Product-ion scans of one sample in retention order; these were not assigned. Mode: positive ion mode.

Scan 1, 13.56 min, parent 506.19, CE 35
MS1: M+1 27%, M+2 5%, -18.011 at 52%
m/z (Th), Int.
182.087, 0.15
326.186, 0.09
470.215, 0.06
487.470, 0.13
488.312, 1.00

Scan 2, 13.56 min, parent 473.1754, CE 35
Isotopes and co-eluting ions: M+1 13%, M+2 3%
m/z (Th), Int.
182.034, 0.14
238.041, 0.04
256.131, 0.06
274.027, 1.00
291.946, 0.33
454.343, 0.10
455.343, 0.08
456.395, 0.04

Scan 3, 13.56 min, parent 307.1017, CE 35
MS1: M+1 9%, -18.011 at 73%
m/z (Th), Int.
127.057, 0.04
128.923, 0.09
151.059, 0.05
172.800, 0.04
182.956, 0.04
199.145, 0.15
211.157, 0.09
213.113, 0.06
229.066, 0.28
230.815, 0.14
235.205, 0.06
241.065, 0.32
243.148, 0.09
247.029, 0.07
253.045, 0.05
259.004, 0.07
261.081, 0.17
271.234, 0.32
277.180, 0.07
279.113, 0.32
288.222, 0.25
289.121, 1.00

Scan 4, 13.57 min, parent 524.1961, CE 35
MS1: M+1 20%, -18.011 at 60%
m/z (Th), Int.
164.938, 0.12
181.987, 1.00
324.869, 0.04
344.057, 0.09
361.027, 0.07
362.027, 0.08
440.323, 0.13
488.315, 0.04
506.177, 0.59

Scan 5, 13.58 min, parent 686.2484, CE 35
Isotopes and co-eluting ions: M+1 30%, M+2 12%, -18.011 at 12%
m/z (Th), Int.
270.968, 0.06
288.976, 0.24
324.874, 0.95
342.694, 0.15
344.019, 0.26
464.512, 0.05
505.807, 0.19
506.501, 0.05
523.260, 0.14
524.000, 1.00
649.439, 0.05
659.031, 0.05
667.361, 0.18
668.269, 0.36

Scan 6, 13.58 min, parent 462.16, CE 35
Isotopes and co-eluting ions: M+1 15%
m/z (Th), Int.
165.087, 0.10
181.978, 1.00
426.142, 0.05
444.345, 0.13

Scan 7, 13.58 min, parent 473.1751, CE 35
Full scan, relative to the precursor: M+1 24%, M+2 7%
m/z (Th), Int.
140.892, 0.05
172.138, 0.06
181.974, 0.21
246.268, 0.17
263.266, 0.08
274.063, 1.00
292.050, 0.57
294.218, 0.07
310.229, 0.09
327.139, 0.35
355.280, 0.06
397.198, 0.05
413.404, 0.14
418.898, 0.12
436.318, 0.16
437.133, 0.15
438.280, 0.14
441.205, 0.06
446.750, 0.05
454.433, 0.47
455.390, 0.65
456.392, 0.19

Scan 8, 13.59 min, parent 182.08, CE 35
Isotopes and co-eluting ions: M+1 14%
m/z (Th), Int.
135.988, 0.20
164.957, 1.00

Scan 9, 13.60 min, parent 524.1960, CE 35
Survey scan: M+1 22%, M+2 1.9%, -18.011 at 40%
m/z (Th), Int.
165.007, 0.15
181.999, 1.00
361.996, 0.10
440.275, 0.05
505.522, 0.16
506.255, 0.37

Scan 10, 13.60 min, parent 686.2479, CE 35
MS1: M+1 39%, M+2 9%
m/z (Th), Int.
270.893, 0.10
324.394, 0.06
324.997, 1.00
343.084, 0.07
344.168, 0.15
486.533, 0.09
505.309, 0.07
506.080, 0.12
523.434, 0.11
524.053, 0.86
631.764, 0.05
667.271, 0.12
668.194, 0.35

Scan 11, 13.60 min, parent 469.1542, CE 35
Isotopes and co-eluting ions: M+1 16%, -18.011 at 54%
m/z (Th), Int.
288.163, 0.09
306.157, 0.21
307.097, 0.07
324.763, 0.07
337.136, 0.06
340.305, 0.07
348.692, 0.09
360.684, 0.06
378.253, 0.20
379.236, 0.22
380.294, 0.23
382.277, 0.08
396.013, 0.20
409.154, 0.14
411.472, 0.11
421.209, 0.08
424.910, 0.06
433.234, 0.21
441.169, 0.07
450.397, 0.12
451.394, 1.00
460.238, 0.28

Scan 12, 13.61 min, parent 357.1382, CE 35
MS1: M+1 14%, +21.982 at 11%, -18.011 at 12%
m/z (Th), Int.
191.931, 0.12
194.104, 0.29
195.151, 0.13
216.154, 0.11
217.120, 0.10
234.125, 0.36
235.067, 0.34
236.123, 0.66
246.131, 0.09
266.283, 0.08
268.181, 0.32
271.097, 0.08
301.049, 0.08
305.965, 0.09
309.135, 0.10
310.182, 0.22
311.105, 0.13
324.243, 0.29
326.071, 0.12
338.261, 1.00
339.277, 0.19
340.230, 0.14

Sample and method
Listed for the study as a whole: food metagenome, blank sample
Instrument: LTQ-FT (Thermo Fisher Scientific)
Sample: organism: food metagenome; food: Honey
Project: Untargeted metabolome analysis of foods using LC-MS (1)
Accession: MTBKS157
